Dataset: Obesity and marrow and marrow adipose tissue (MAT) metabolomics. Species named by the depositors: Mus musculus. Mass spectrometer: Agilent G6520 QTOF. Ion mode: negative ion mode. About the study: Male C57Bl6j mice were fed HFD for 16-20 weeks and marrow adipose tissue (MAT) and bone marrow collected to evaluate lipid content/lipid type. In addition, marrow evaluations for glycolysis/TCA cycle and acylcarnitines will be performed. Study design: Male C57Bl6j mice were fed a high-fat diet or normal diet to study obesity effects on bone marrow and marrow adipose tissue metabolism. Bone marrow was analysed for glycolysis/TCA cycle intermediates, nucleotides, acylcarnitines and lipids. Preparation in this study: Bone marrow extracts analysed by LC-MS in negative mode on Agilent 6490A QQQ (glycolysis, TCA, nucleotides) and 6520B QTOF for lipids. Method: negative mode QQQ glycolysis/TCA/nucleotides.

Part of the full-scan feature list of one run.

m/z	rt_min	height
249.032	6.77	1.1e3
437.088	7.48	1.6e3
253.218	7.90	9.0e2
279.234	8.10	1.5e3
284.269	8.20	2.1e3
325.020	8.20	1.1e3
119.036	8.20	1.1e3
288.910	8.21	1.6e3
207.070	8.21	1.1e3
116.072	8.21	9.0e2
128.035	8.26	3.8e3
172.958	8.26	1.2e3
249.032	8.30	1.9e3
175.044	8.33	2.1e3
208.935	8.40	2.8e3
288.912	8.53	1.3e3
279.235	8.98	1.3e3
249.034	9.03	1.1e3
325.021	9.09	1.1e3
249.037	9.14	1.0e3
249.033	9.34	9.4e2
175.042	9.92	9.3e2
325.020	9.95	1.2e3
249.034	10.05	1.5e3
249.033	10.52	1.2e3
249.034	11.11	1.4e3
279.234	11.16	1.6e3
364.891	11.68	1.1e3
249.031	11.73	1.5e3
116.072	11.83	1.5e3
233.925	11.84	9.6e2
249.033	12.11	1.6e3
325.020	12.19	1.5e3
119.036	12.29	1.2e3
128.035	12.33	4.8e3
364.892	12.33	1.2e3
207.070	12.33	9.2e2
256.237	12.39	2.3e3
279.234	12.41	1.8e3
162.839	12.62	9.7e2
